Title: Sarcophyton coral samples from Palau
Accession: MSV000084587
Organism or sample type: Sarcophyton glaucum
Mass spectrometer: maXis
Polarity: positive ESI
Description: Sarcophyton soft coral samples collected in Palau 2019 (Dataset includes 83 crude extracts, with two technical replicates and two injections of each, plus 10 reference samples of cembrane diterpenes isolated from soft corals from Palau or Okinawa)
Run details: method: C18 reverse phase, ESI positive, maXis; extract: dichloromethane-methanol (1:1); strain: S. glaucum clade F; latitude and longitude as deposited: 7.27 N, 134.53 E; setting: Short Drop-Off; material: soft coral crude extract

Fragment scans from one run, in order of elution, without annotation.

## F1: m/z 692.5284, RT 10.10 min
picco 176.0833: 2 / picco 230.0767: 3 / picco 374.2951: 13 / picco 375.2964: 3 / picco 406.2049: 3 / picco 438.2959: 30 / picco 439.2997: 10 / picco 440.2953: 3 / picco 628.5280: 28 / picco 629.5343: 12 / picco 630.5424: 2 / picco 689.5088: 5 / picco 690.5058: 6 / picco 692.5276: 100

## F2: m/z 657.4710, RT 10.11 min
picco 369.1923: 3 / picco 370.1973: 3 / picco 399.2070: 5 / picco 399.2427: 9 / picco 400.2116: 3 / picco 400.2426: 5 / picco 401.2209: 6 / picco 401.2569: 5 / picco 595.4343: 6 / picco 597.4496: 6 / picco 599.4588: 3 / picco 654.4797: 8 / picco 655.4828: 29 / picco 657.4714: 100

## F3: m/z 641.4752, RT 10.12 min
picco 264.2538: 7 / picco 341.2349: 11 / picco 357.2299: 35 / picco 358.2326: 7 / picco 385.2270: 55 / picco 386.2319: 16 / picco 403.2367: 4 / picco 502.4946: 8 / picco 520.5043: 7 / picco 581.4528: 8 / picco 638.5381: 13 / picco 639.4636: 13 / picco 639.5373: 5 / picco 641.4752: 100

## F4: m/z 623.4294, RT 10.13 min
picco 367.1788: 100 / picco 368.1819: 23 / picco 369.1937: 18 / picco 370.1972: 4 / picco 393.9632: 7 / picco 413.9702: 4 / picco 415.9647: 4 / picco 455.9837: 5 / picco 475.9889: 6 / picco 477.9859: 12 / picco 540.0035: 33 / picco 558.0155: 11 / picco 621.4479: 4 / picco 623.4341: 6

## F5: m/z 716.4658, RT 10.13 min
picco 184.0510: 6 / picco 334.2007: 4 / picco 352.3125: 9 / picco 365.1630: 7 / picco 416.3117: 9 / picco 428.3708: 5 / picco 460.2168: 24 / picco 461.2218: 8 / picco 462.2154: 7 / picco 463.2386: 4 / picco 497.2759: 7 / picco 713.5402: 7 / picco 714.4922: 11 / picco 716.4651: 100

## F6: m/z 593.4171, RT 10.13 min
picco 107.0550: 8 / picco 137.0699: 7 / picco 159.0925: 9 / picco 280.2512: 7 / picco 323.1847: 9 / picco 337.1664: 100 / picco 338.1706: 24 / picco 339.1823: 41 / picco 339.2190: 9 / picco 341.1974: 52 / picco 579.4391: 9 / picco 590.4736: 23 / picco 591.4456: 23 / picco 593.4223: 51

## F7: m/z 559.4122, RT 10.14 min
picco 119.0550: 7 / picco 131.0574: 9 / picco 145.0748: 10 / picco 147.0890: 7 / picco 157.0762: 7 / picco 159.0925: 10 / picco 173.1091: 7 / picco 282.2640: 9 / picco 301.2011: 9 / picco 303.1807: 11 / picco 307.1912: 10 / picco 556.4399: 9 / picco 557.4505: 32 / picco 559.4128: 100

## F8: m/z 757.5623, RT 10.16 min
picco 104.0747: 2 / picco 147.9887: 3 / picco 184.0530: 10 / picco 428.3649: 7 / picco 469.3120: 6 / picco 470.3103: 3 / picco 471.3216: 32 / picco 472.3292: 10 / picco 630.5426: 2 / picco 754.5685: 11 / picco 754.6221: 18 / picco 755.5771: 11 / picco 755.6251: 13 / picco 757.5632: 100

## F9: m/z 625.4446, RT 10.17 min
picco 369.1945: 100 / picco 370.1979: 24 / picco 371.2030: 4 / picco 540.0045: 5 / picco 622.0286: 30 / picco 623.0320: 7 / picco 625.4440: 24

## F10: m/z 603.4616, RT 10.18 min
picco 147.0907: 27 / picco 159.0929: 8 / picco 161.1074: 15 / picco 267.1946: 9 / picco 315.1835: 25 / picco 343.2117: 9 / picco 344.2162: 9 / picco 345.2292: 32 / picco 346.2318: 8 / picco 347.2107: 48 / picco 348.2158: 10 / picco 600.4670: 32 / picco 601.4788: 100 / picco 603.4609: 17

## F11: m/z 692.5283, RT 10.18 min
picco 277.2006: 2 / picco 374.2932: 15 / picco 375.2997: 5 / picco 376.3046: 1 / picco 438.2955: 33 / picco 439.2971: 8 / picco 440.2954: 2 / picco 628.5280: 29 / picco 629.5332: 13 / picco 630.5365: 3 / picco 631.5441: 2 / picco 689.5248: 6 / picco 690.5148: 4 / picco 692.5276: 100

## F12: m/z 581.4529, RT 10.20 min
picco 307.1897: 8 / picco 325.2018: 100 / picco 326.2057: 23 / picco 327.2126: 4 / picco 579.4368: 11 / picco 581.4527: 41

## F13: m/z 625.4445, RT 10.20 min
picco 84.9941: 5 / picco 297.1934: 3 / picco 367.1775: 9 / picco 369.1943: 94 / picco 370.1986: 22 / picco 371.2092: 12 / picco 477.9839: 5 / picco 540.0022: 13 / picco 558.0135: 4 / picco 622.0287: 100 / picco 623.0313: 24 / picco 623.4609: 8 / picco 625.4456: 22

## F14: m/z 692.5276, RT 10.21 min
picco 293.1196: 3 / picco 374.2959: 12 / picco 375.2969: 3 / picco 438.2939: 37 / picco 439.2378: 2 / picco 439.2978: 12 / picco 449.2595: 3 / picco 558.4838: 4 / picco 628.5274: 28 / picco 629.5322: 13 / picco 630.5416: 3 / picco 689.5320: 29 / picco 690.5332: 17 / picco 692.5285: 100

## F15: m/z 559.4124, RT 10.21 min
picco 107.0547: 6 / picco 131.0587: 6 / picco 145.0753: 6 / picco 147.0896: 8 / picco 159.0930: 10 / picco 171.0941: 6 / picco 173.1093: 7 / picco 283.1922: 11 / picco 301.2001: 25 / picco 302.2717: 7 / picco 303.1778: 14 / picco 556.4382: 14 / picco 557.4518: 100 / picco 559.4162: 53

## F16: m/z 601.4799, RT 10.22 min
picco 145.0750: 8 / picco 147.0911: 7 / picco 159.0930: 10 / picco 171.0944: 6 / picco 343.2140: 39 / picco 344.2160: 9 / picco 345.2296: 41 / picco 346.2324: 12 / picco 347.2098: 7 / picco 347.2448: 10 / picco 539.4421: 9 / picco 598.4512: 25 / picco 599.4633: 100 / picco 601.4781: 91

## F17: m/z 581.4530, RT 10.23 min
picco 147.0905: 3 / picco 159.0934: 5 / picco 175.1253: 4 / picco 307.1892: 8 / picco 323.1855: 15 / picco 325.2021: 100 / picco 326.2052: 19 / picco 327.2188: 8 / picco 578.4251: 3 / picco 579.4360: 36 / picco 581.4523: 63

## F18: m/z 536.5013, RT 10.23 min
picco 250.2366: 8 / picco 256.2477: 4 / picco 262.2372: 100 / picco 263.2406: 21 / picco 280.2492: 19 / picco 281.2541: 4 / picco 518.4912: 3

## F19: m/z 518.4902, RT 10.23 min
picco 250.2360: 6 / picco 256.2492: 3 / picco 261.1676: 9 / picco 262.2377: 100 / picco 263.2399: 23 / picco 280.2486: 16 / picco 281.2539: 3

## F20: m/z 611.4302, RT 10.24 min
picco 145.0733: 2 / picco 353.1984: 24 / picco 354.2028: 7 / picco 355.2128: 10 / picco 356.2182: 2 / picco 357.2293: 2 / picco 359.2105: 2 / picco 593.4223: 2 / picco 608.4382: 3 / picco 608.6724: 2 / picco 609.4474: 48 / picco 611.4285: 100

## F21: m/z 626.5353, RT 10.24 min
picco 84.9944: 23 / picco 369.1931: 81 / picco 371.2097: 93 / picco 372.2116: 20 / picco 373.2231: 14 / picco 558.4836: 100 / picco 559.4837: 33 / picco 563.4412: 14 / picco 623.0314: 55 / picco 623.4316: 65 / picco 624.0348: 20 / picco 624.4333: 38 / picco 624.5146: 14 / picco 626.5349: 91

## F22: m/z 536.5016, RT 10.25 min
picco 94.0326: 4 / picco 250.2362: 7 / picco 256.2472: 4 / picco 262.2375: 100 / picco 263.2405: 23 / picco 280.2484: 19 / picco 281.2540: 4

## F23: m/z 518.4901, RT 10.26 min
picco 94.0314: 8 / picco 119.0568: 3 / picco 147.0903: 4 / picco 245.2070: 3 / picco 250.2370: 8 / picco 261.1675: 7 / picco 262.2367: 100 / picco 263.2406: 18 / picco 280.2475: 18 / picco 281.2525: 3

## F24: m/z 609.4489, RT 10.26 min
picco 145.0748: 3 / picco 157.0762: 4 / picco 159.0929: 3 / picco 225.1455: 3 / picco 253.1787: 3 / picco 351.1824: 5 / picco 353.1986: 59 / picco 354.2019: 14 / picco 355.2143: 16 / picco 356.2175: 3 / picco 357.2276: 3 / picco 607.4330: 8 / picco 607.4750: 5 / picco 609.4483: 100

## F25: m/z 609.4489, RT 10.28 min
picco 133.0723: 5 / picco 145.0758: 5 / picco 159.0923: 5 / picco 225.1435: 4 / picco 323.1858: 5 / picco 351.1811: 25 / picco 353.1987: 96 / picco 354.2031: 22 / picco 355.2140: 62 / picco 356.2183: 14 / picco 357.2295: 5 / picco 606.4617: 4 / picco 607.4355: 31 / picco 609.4489: 100

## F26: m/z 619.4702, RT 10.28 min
picco 339.1820: 100 / picco 340.1872: 22 / picco 393.9640: 11 / picco 413.9727: 10 / picco 415.9666: 7 / picco 455.9827: 11 / picco 475.9890: 9 / picco 477.9850: 22 / picco 540.0045: 66 / picco 541.0019: 7 / picco 558.0157: 18 / picco 616.4792: 8 / picco 617.4736: 15 / picco 619.4705: 56

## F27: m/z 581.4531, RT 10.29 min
picco 105.0381: 5 / picco 145.0756: 5 / picco 283.1923: 5 / picco 322.1997: 6 / picco 323.1866: 39 / picco 324.1880: 9 / picco 325.2016: 40 / picco 326.2049: 10 / picco 327.1788: 4 / picco 327.2169: 25 / picco 328.2238: 5 / picco 578.4440: 14 / picco 579.4368: 100 / picco 581.4510: 83

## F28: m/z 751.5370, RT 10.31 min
picco 294.3036: 1 / picco 311.2455: 1 / picco 313.2614: 2 / picco 361.2639: 8 / picco 362.2672: 2 / picco 392.2872: 3 / picco 475.3230: 1 / picco 495.2896: 6 / picco 496.2923: 2 / picco 497.3044: 16 / picco 498.3078: 4 / picco 499.3083: 1 / picco 749.5433: 1 / picco 751.5369: 100

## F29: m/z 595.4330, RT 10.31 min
picco 145.0751: 4 / picco 159.0928: 4 / picco 257.2097: 4 / picco 325.2025: 6 / picco 337.1668: 26 / picco 338.1690: 6 / picco 339.1827: 9 / picco 339.2185: 7 / picco 341.1970: 18 / picco 343.2143: 5 / picco 592.4698: 4 / picco 593.4180: 10 / picco 593.4573: 10 / picco 595.4335: 100

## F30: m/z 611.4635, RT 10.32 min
picco 323.1859: 7 / picco 324.1898: 4 / picco 352.1921: 3 / picco 353.1999: 20 / picco 354.1971: 3 / picco 355.2145: 100 / picco 356.2176: 20 / picco 357.2297: 12 / picco 359.2163: 6 / picco 608.4371: 38 / picco 608.6702: 6 / picco 609.4485: 75 / picco 609.6743: 5 / picco 611.4623: 96

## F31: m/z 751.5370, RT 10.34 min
picco 133.0726: 3 / picco 184.0534: 3 / picco 203.1587: 7 / picco 307.2844: 5 / picco 361.2634: 36 / picco 362.2672: 9 / picco 392.2833: 10 / picco 495.2874: 8 / picco 495.3357: 4 / picco 497.3045: 13 / picco 498.3084: 5 / picco 611.5440: 3 / picco 749.5435: 5 / picco 751.5364: 100

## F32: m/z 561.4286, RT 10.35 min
picco 119.0571: 8 / picco 135.0909: 7 / picco 145.0751: 9 / picco 159.0926: 9 / picco 171.0950: 8 / picco 302.2722: 7 / picco 303.2153: 16 / picco 305.2265: 9 / picco 309.2053: 11 / picco 558.4489: 9 / picco 558.5195: 12 / picco 559.4149: 87 / picco 559.4664: 66 / picco 561.4272: 100

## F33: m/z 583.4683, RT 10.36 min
picco 299.1866: 3 / picco 323.1863: 4 / picco 324.1889: 6 / picco 325.2025: 24 / picco 326.2054: 3 / picco 327.2168: 21 / picco 328.2232: 3 / picco 329.2005: 3 / picco 329.2332: 19 / picco 330.2391: 3 / picco 580.4403: 13 / picco 580.6349: 3 / picco 581.4514: 53 / picco 583.4670: 100

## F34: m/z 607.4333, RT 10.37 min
picco 119.0565: 2 / picco 171.0917: 1 / picco 209.1167: 1 / picco 225.1070: 1 / picco 267.1895: 2 / picco 351.1815: 17 / picco 352.1829: 3 / picco 353.2007: 11 / picco 354.2015: 3 / picco 355.2127: 9 / picco 604.4601: 6 / picco 605.4613: 4 / picco 605.5085: 3 / picco 607.4324: 100

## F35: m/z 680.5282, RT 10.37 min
picco 374.2941: 13 / picco 375.2988: 5 / picco 399.2077: 4 / picco 423.2715: 4 / picco 438.2940: 34 / picco 439.3019: 12 / picco 611.4484: 13 / picco 612.4494: 5 / picco 616.5244: 28 / picco 617.5327: 13 / picco 677.4915: 8 / picco 677.5262: 8 / picco 678.5329: 10 / picco 680.5259: 100

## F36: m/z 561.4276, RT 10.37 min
picco 119.0562: 3 / picco 133.0728: 3 / picco 159.0923: 6 / picco 173.1090: 3 / picco 302.2695: 3 / picco 303.1815: 3 / picco 303.2177: 10 / picco 307.1889: 5 / picco 558.4589: 4 / picco 558.5208: 4 / picco 559.4103: 100 / picco 559.4664: 20 / picco 559.5163: 11 / picco 561.4249: 20

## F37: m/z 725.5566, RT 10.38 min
picco 104.0761: 3 / picco 132.0744: 2 / picco 337.2581: 2 / picco 358.2985: 3 / picco 422.2997: 4 / picco 438.2999: 2 / picco 469.3081: 37 / picco 470.3134: 12 / picco 593.5076: 2 / picco 662.5431: 2 / picco 685.4444: 2 / picco 722.5586: 22 / picco 723.5653: 16 / picco 725.5560: 100

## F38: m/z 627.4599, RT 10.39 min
picco 371.2102: 100 / picco 372.2137: 24 / picco 373.2197: 4 / picco 627.4586: 21

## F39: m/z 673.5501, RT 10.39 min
picco 161.1068: 2 / picco 179.0564: 2 / picco 310.2629: 3 / picco 349.1896: 2 / picco 374.2610: 3 / picco 417.3022: 54 / picco 418.3053: 15 / picco 419.3124: 2 / picco 611.4597: 2 / picco 670.4700: 3 / picco 670.5487: 3 / picco 671.4911: 11 / picco 673.5507: 100

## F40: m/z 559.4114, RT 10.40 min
picco 107.0548: 4 / picco 119.0575: 8 / picco 121.0735: 7 / picco 133.0753: 5 / picco 159.0931: 6 / picco 278.1973: 7 / picco 301.1671: 9 / picco 302.2729: 8 / picco 303.2165: 44 / picco 304.2217: 9 / picco 307.1918: 10 / picco 556.4464: 15 / picco 557.4484: 49 / picco 559.4125: 100

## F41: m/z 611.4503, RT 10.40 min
picco 145.0727: 4 / picco 327.2163: 6 / picco 352.1858: 10 / picco 353.1973: 24 / picco 353.2386: 5 / picco 354.2007: 6 / picco 355.2137: 30 / picco 356.2167: 6 / picco 357.2294: 18 / picco 359.2183: 5 / picco 608.4399: 14 / picco 608.6713: 11 / picco 609.4493: 100 / picco 609.6815: 5

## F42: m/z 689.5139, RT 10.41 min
picco 109.0703: 6 / picco 128.1150: 7 / picco 352.3090: 6 / picco 431.2511: 7 / picco 433.2658: 26 / picco 434.2665: 8 / picco 436.2769: 9 / picco 437.2817: 5 / picco 628.5274: 6 / picco 629.5146: 6 / picco 686.4490: 10 / picco 686.5138: 30 / picco 687.5191: 42 / picco 689.5143: 100

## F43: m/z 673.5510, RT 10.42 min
picco 109.0711: 2 / picco 137.0411: 3 / picco 161.1058: 2 / picco 179.0571: 2 / picco 310.2611: 5 / picco 374.2634: 3 / picco 415.2340: 4 / picco 417.3021: 60 / picco 418.3058: 15 / picco 419.3113: 2 / picco 670.5089: 4 / picco 670.5527: 4 / picco 671.4857: 44 / picco 673.5504: 100

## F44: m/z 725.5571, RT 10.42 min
picco 104.0758: 5 / picco 108.0173: 2 / picco 132.0749: 2 / picco 337.2601: 2 / picco 352.3115: 3 / picco 416.3109: 4 / picco 422.3033: 2 / picco 469.3093: 35 / picco 470.3130: 11 / picco 593.5092: 3 / picco 685.4327: 2 / picco 722.5579: 22 / picco 723.5651: 13 / picco 725.5569: 100

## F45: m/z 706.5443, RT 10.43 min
picco 374.2941: 10 / picco 438.2961: 25 / picco 439.2974: 7 / picco 447.2438: 36 / picco 448.2471: 12 / picco 449.2605: 56 / picco 450.2635: 18 / picco 642.5433: 24 / picco 643.5475: 14 / picco 703.4951: 8 / picco 703.5638: 8 / picco 704.5033: 7 / picco 704.5854: 6 / picco 706.5436: 100

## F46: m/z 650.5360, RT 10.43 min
picco 115.0568: 100 / picco 253.1777: 32 / picco 271.1908: 32 / picco 281.1759: 26 / picco 299.1870: 48 / picco 349.2271: 45 / picco 377.3073: 27 / picco 395.3167: 44 / picco 396.2465: 39 / picco 588.4907: 35 / picco 647.4866: 24 / picco 647.5159: 24 / picco 648.5101: 42 / picco 650.5352: 75

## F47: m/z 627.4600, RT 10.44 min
picco 371.2101: 100 / picco 372.2135: 26 / picco 373.2183: 4 / picco 627.4592: 15

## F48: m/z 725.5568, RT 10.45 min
picco 104.0758: 3 / picco 337.2590: 2 / picco 469.3084: 35 / picco 470.3115: 9 / picco 471.3122: 1 / picco 593.5143: 2 / picco 722.5573: 12 / picco 723.5640: 8 / picco 725.5565: 100

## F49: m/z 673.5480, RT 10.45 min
picco 147.0892: 2 / picco 149.1069: 2 / picco 161.1078: 3 / picco 257.2090: 2 / picco 351.1808: 3 / picco 375.2449: 2 / picco 381.3446: 5 / picco 415.2379: 3 / picco 417.3021: 23 / picco 418.3055: 7 / picco 670.5076: 3 / picco 670.5533: 4 / picco 671.4880: 49 / picco 673.5438: 100

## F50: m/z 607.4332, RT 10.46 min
picco 133.0733: 6 / picco 145.0743: 5 / picco 147.0910: 8 / picco 251.1617: 6 / picco 348.2498: 5 / picco 351.1832: 100 / picco 352.1862: 26 / picco 353.1994: 69 / picco 354.2024: 10 / picco 355.2143: 10 / picco 604.4976: 17 / picco 605.4611: 5 / picco 605.5049: 7 / picco 607.4333: 53

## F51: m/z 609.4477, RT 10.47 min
picco 105.0388: 4 / picco 147.0903: 5 / picco 159.0922: 4 / picco 171.0943: 6 / picco 181.0788: 5 / picco 209.1124: 5 / picco 351.1826: 86 / picco 352.1856: 18 / picco 353.1984: 71 / picco 354.2018: 18 / picco 355.2136: 18 / picco 356.2158: 4 / picco 607.4319: 47 / picco 609.4467: 100

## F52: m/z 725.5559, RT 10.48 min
picco 104.0753: 16 / picco 132.0734: 6 / picco 175.1243: 2 / picco 184.0504: 2 / picco 383.3624: 3 / picco 428.3629: 3 / picco 469.3094: 36 / picco 470.3101: 13 / picco 593.5133: 3 / picco 594.5222: 2 / picco 685.4424: 3 / picco 722.5598: 62 / picco 723.5605: 41 / picco 725.5575: 100

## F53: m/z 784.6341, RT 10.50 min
picco 247.2250: 5 / picco 259.2259: 20 / picco 276.2537: 100 / picco 277.2565: 24 / picco 294.2644: 11 / picco 328.3097: 20 / picco 424.3706: 15 / picco 586.5549: 35 / picco 587.5557: 16 / picco 588.5664: 9 / picco 604.5659: 22 / picco 605.5683: 9 / picco 766.6237: 13 / picco 767.6240: 7

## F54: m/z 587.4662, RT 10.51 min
picco 159.0923: 20 / picco 173.1089: 19 / picco 183.0942: 30 / picco 211.1285: 21 / picco 215.1232: 17 / picco 253.1787: 60 / picco 263.1646: 17 / picco 271.1897: 33 / picco 281.1758: 53 / picco 299.1864: 100 / picco 300.1901: 20 / picco 584.4663: 17 / picco 585.4557: 29 / picco 587.4633: 27

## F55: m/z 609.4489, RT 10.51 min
picco 133.0741: 1 / picco 145.0755: 1 / picco 253.1758: 1 / picco 325.2026: 2 / picco 327.2169: 2 / picco 351.1827: 20 / picco 352.1867: 3 / picco 353.1983: 17 / picco 354.2028: 4 / picco 355.2140: 6 / picco 356.2198: 1 / picco 357.2274: 2 / picco 607.4347: 11 / picco 609.4478: 100

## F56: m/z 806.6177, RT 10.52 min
picco 184.0515: 1 / picco 496.3207: 1 / picco 803.6251: 2 / picco 804.6218: 1 / picco 806.6168: 100

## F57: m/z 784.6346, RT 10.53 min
picco 259.2254: 17 / picco 276.2538: 100 / picco 277.2575: 25 / picco 294.2662: 12 / picco 328.3083: 20 / picco 394.3592: 5 / picco 424.3734: 16 / picco 586.5536: 28 / picco 587.5579: 18 / picco 588.5645: 8 / picco 604.5654: 20 / picco 605.5689: 8 / picco 766.6219: 10 / picco 767.6304: 5

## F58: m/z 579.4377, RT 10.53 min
picco 323.1866: 100 / picco 324.1905: 20 / picco 325.2008: 38 / picco 326.2044: 7 / picco 327.2162: 8 / picco 577.4250: 8 / picco 579.4374: 79

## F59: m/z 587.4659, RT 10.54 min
picco 133.0747: 11 / picco 147.0898: 12 / picco 253.1761: 13 / picco 281.1745: 10 / picco 299.1873: 13 / picco 314.1787: 17 / picco 327.2178: 10 / picco 328.2259: 16 / picco 329.1983: 15 / picco 329.2332: 16 / picco 332.1965: 13 / picco 584.4688: 54 / picco 585.4532: 100 / picco 587.4612: 78

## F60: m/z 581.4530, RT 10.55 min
picco 323.1862: 60 / picco 324.1895: 13 / picco 325.2018: 24 / picco 326.2074: 6 / picco 327.2166: 4 / picco 579.4373: 43 / picco 581.4520: 100

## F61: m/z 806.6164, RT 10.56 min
picco 104.0744: 1 / picco 105.0392: 1 / picco 110.0737: 1 / picco 147.0918: 1 / picco 165.0671: 1 / picco 184.0511: 2 / picco 383.3620: 1 / picco 419.2551: 1 / picco 496.3112: 1 / picco 773.5433: 1 / picco 802.6146: 1 / picco 803.6164: 4 / picco 804.6255: 3 / picco 806.6172: 100

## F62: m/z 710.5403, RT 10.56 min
picco 315.1782: 9 / picco 319.1737: 7 / picco 428.3632: 16 / picco 453.3379: 8 / picco 454.2909: 48 / picco 455.2808: 9 / picco 459.3120: 7 / picco 551.3243: 9 / picco 645.5345: 9 / picco 663.4501: 9 / picco 707.5563: 28 / picco 708.5528: 29 / picco 708.6130: 19 / picco 710.5383: 100

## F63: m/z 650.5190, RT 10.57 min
picco 280.1722: 12 / picco 358.2966: 14 / picco 367.1793: 88 / picco 368.1838: 18 / picco 383.3564: 10 / picco 393.2840: 9 / picco 422.3011: 29 / picco 586.5139: 19 / picco 587.5195: 12 / picco 589.4550: 11 / picco 647.4391: 13 / picco 647.5119: 21 / picco 648.5250: 28 / picco 650.5237: 100

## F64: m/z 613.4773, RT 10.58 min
picco 326.2108: 3 / picco 327.2190: 5 / picco 331.2127: 3 / picco 340.3098: 3 / picco 353.1997: 7 / picco 354.2024: 8 / picco 355.2138: 21 / picco 356.2183: 6 / picco 357.2310: 19 / picco 358.2327: 6 / picco 359.2189: 6 / picco 610.4532: 21 / picco 611.4633: 90 / picco 613.4763: 100

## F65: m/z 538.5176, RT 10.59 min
picco 252.2526: 11 / picco 264.2532: 100 / picco 265.2568: 23 / picco 282.2643: 18 / picco 283.2673: 5 / picco 535.4077: 4 / picco 536.6101: 5

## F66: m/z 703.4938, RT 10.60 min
picco 97.0682: 7 / picco 161.1093: 7 / picco 172.9979: 50 / picco 255.1934: 8 / picco 297.2062: 23 / picco 311.2637: 11 / picco 402.2942: 13 / picco 409.3788: 8 / picco 429.2359: 8 / picco 447.2440: 100 / picco 448.2484: 22 / picco 553.4601: 14 / picco 701.5367: 21 / picco 703.4930: 17

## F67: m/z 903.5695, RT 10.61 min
picco 503.2407: 10 / picco 537.2460: 18 / picco 538.2550: 34 / picco 539.2571: 14 / picco 565.2437: 34 / picco 566.2458: 14 / picco 581.2753: 13 / picco 607.2537: 18 / picco 624.2584: 10 / picco 625.2651: 99 / picco 626.2689: 40 / picco 885.5571: 30 / picco 886.5613: 19 / picco 903.5692: 100

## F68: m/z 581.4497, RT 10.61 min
picco 323.1858: 12 / picco 325.2022: 100 / picco 326.2050: 27 / picco 327.2168: 6 / picco 579.4368: 68

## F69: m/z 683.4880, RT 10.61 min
picco 339.2177: 8 / picco 360.2767: 5 / picco 383.2477: 21 / picco 399.2425: 81 / picco 400.2457: 21 / picco 424.2782: 12 / picco 425.2800: 5 / picco 427.2371: 7 / picco 616.5269: 12 / picco 617.5307: 6 / picco 623.4646: 6 / picco 680.5271: 40 / picco 681.5311: 25 / picco 683.4869: 100

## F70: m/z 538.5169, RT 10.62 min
picco 95.0553: 4 / picco 252.2502: 10 / picco 262.2370: 5 / picco 264.2533: 100 / picco 265.2562: 24 / picco 266.2582: 7 / picco 267.1936: 5 / picco 279.1568: 8 / picco 281.1736: 6 / picco 282.2636: 32 / picco 283.2661: 4 / picco 535.4082: 34 / picco 536.4128: 17 / picco 536.6081: 32

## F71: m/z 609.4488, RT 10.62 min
picco 253.1796: 5 / picco 281.1732: 4 / picco 299.1852: 3 / picco 351.1808: 4 / picco 353.1982: 100 / picco 354.2019: 30 / picco 355.2123: 9 / picco 356.2140: 3 / picco 357.2300: 3 / picco 607.4332: 17 / picco 609.4484: 53

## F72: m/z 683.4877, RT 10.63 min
picco 339.2194: 12 / picco 360.2780: 10 / picco 383.2460: 23 / picco 384.2508: 7 / picco 399.2430: 98 / picco 400.2456: 25 / picco 424.2788: 24 / picco 427.2400: 7 / picco 445.2497: 6 / picco 616.5266: 16 / picco 617.5295: 9 / picco 680.5270: 49 / picco 681.5291: 26 / picco 683.4871: 100

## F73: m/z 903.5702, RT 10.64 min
picco 503.2408: 11 / picco 521.2477: 10 / picco 537.2471: 20 / picco 538.2548: 33 / picco 539.2579: 11 / picco 565.2429: 32 / picco 566.2459: 16 / picco 581.2744: 11 / picco 607.2565: 21 / picco 625.2658: 100 / picco 626.2689: 39 / picco 885.5601: 26 / picco 886.5629: 17 / picco 903.5696: 92

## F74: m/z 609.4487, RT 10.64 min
picco 353.1986: 100 / picco 354.2013: 24 / picco 355.2097: 7 / picco 607.4332: 10 / picco 609.4483: 27

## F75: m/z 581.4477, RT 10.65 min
picco 119.0559: 3 / picco 133.0738: 3 / picco 159.0938: 4 / picco 267.1943: 3 / picco 276.2184: 3 / picco 323.1858: 62 / picco 324.1890: 13 / picco 325.2027: 52 / picco 326.2048: 13 / picco 326.2362: 5 / picco 327.2181: 12 / picco 579.4370: 55 / picco 579.5928: 3 / picco 581.4498: 100

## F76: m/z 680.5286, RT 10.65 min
picco 339.2186: 6 / picco 360.2779: 14 / picco 383.2475: 11 / picco 399.2419: 43 / picco 400.2481: 8 / picco 423.2999: 5 / picco 424.2790: 29 / picco 425.2842: 9 / picco 613.5352: 7 / picco 616.5276: 31 / picco 617.5308: 14 / picco 677.5376: 22 / picco 678.5349: 9 / picco 680.5284: 100

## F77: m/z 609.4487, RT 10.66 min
picco 253.1797: 3 / picco 353.1984: 100 / picco 354.2019: 26 / picco 355.2102: 5 / picco 607.4316: 8 / picco 609.4481: 12

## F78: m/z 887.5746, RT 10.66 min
picco 531.2349: 7 / picco 548.2382: 6 / picco 549.2479: 12 / picco 550.2483: 4 / picco 559.2385: 5 / picco 591.2598: 60 / picco 592.2635: 27 / picco 593.2693: 5 / picco 608.2647: 25 / picco 609.2709: 100 / picco 610.2734: 39 / picco 611.2780: 9 / picco 885.5615: 4 / picco 887.5741: 77

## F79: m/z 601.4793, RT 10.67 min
picco 147.0919: 1 / picco 179.1203: 1 / picco 343.2152: 1 / picco 345.2295: 28 / picco 346.2325: 7 / picco 349.2639: 1 / picco 377.2953: 1 / picco 598.4482: 3 / picco 599.4631: 7 / picco 601.4803: 100

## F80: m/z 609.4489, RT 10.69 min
picco 253.1785: 3 / picco 353.1985: 100 / picco 354.2018: 23 / picco 355.2097: 4 / picco 607.4351: 6 / picco 609.4479: 11

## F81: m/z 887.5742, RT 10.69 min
picco 531.2374: 10 / picco 532.2430: 4 / picco 549.2471: 7 / picco 559.2324: 9 / picco 591.2594: 100 / picco 592.2627: 38 / picco 593.2650: 8 / picco 608.2630: 16 / picco 609.2706: 58 / picco 610.2742: 21 / picco 611.2758: 5 / picco 869.5627: 11 / picco 870.5653: 7 / picco 887.5733: 34

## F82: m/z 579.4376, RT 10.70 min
picco 323.1863: 100 / picco 324.1896: 21 / picco 325.1997: 9 / picco 579.4362: 11

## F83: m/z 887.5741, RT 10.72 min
picco 531.2366: 13 / picco 532.2408: 4 / picco 549.2464: 7 / picco 559.2328: 9 / picco 591.2590: 100 / picco 592.2622: 41 / picco 593.2646: 8 / picco 608.2637: 15 / picco 609.2693: 53 / picco 610.2719: 19 / picco 611.2780: 4 / picco 869.5652: 10 / picco 870.5678: 8 / picco 887.5750: 25

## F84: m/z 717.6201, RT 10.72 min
picco 90.0039: 3 / picco 108.0171: 23 / picco 334.2997: 4 / picco 352.3109: 100 / picco 353.3140: 24 / picco 354.3183: 4 / picco 398.3017: 8 / picco 416.3123: 92 / picco 417.3153: 29 / picco 418.3126: 7

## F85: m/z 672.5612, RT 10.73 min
picco 90.0043: 4 / picco 108.0171: 19 / picco 334.3006: 6 / picco 352.3110: 100 / picco 353.3147: 24 / picco 354.3185: 3 / picco 398.3019: 4 / picco 416.3126: 37 / picco 417.3152: 10

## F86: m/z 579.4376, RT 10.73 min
picco 109.0705: 9 / picco 185.1106: 8 / picco 321.1737: 8 / picco 323.1876: 85 / picco 324.1890: 25 / picco 325.2024: 42 / picco 326.2059: 8 / picco 326.2374: 11 / picco 327.2166: 19 / picco 576.5040: 13 / picco 577.4233: 17 / picco 577.4639: 17 / picco 577.5166: 9 / picco 579.4398: 100

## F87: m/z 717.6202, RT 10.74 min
picco 90.0038: 3 / picco 108.0166: 21 / picco 349.1890: 4 / picco 352.3114: 100 / picco 353.3143: 21 / picco 398.3013: 5 / picco 416.3122: 82 / picco 417.3156: 24 / picco 418.3132: 6

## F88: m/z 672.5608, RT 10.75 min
picco 108.0176: 18 / picco 334.2998: 7 / picco 352.3110: 100 / picco 353.3140: 25 / picco 398.3000: 3 / picco 416.3116: 31 / picco 417.3151: 10 / picco 422.2964: 3 / picco 612.5295: 3 / picco 669.5016: 4 / picco 669.5477: 4 / picco 670.5486: 5

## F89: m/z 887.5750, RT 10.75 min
picco 531.2376: 10 / picco 548.2380: 4 / picco 549.2482: 7 / picco 559.2335: 7 / picco 591.2595: 100 / picco 592.2622: 46 / picco 593.2665: 9 / picco 608.2632: 14 / picco 609.2689: 50 / picco 610.2735: 22 / picco 611.2764: 5 / picco 869.5641: 12 / picco 870.5704: 6 / picco 887.5739: 29

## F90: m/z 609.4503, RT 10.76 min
picco 186.1255: 8 / picco 307.1913: 8 / picco 325.2018: 100 / picco 326.2062: 20 / picco 351.1893: 10 / picco 353.1983: 78 / picco 354.2029: 20 / picco 355.2118: 28 / picco 357.2293: 11 / picco 606.4755: 9 / picco 606.5331: 11 / picco 607.4376: 13 / picco 607.4669: 15 / picco 609.4507: 91

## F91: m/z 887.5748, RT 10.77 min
picco 531.2383: 10 / picco 532.2404: 4 / picco 549.2462: 8 / picco 559.2322: 9 / picco 591.2594: 100 / picco 592.2628: 42 / picco 593.2650: 8 / picco 608.2626: 14 / picco 609.2700: 48 / picco 610.2731: 20 / picco 611.2769: 4 / picco 869.5625: 11 / picco 870.5645: 7 / picco 887.5735: 25
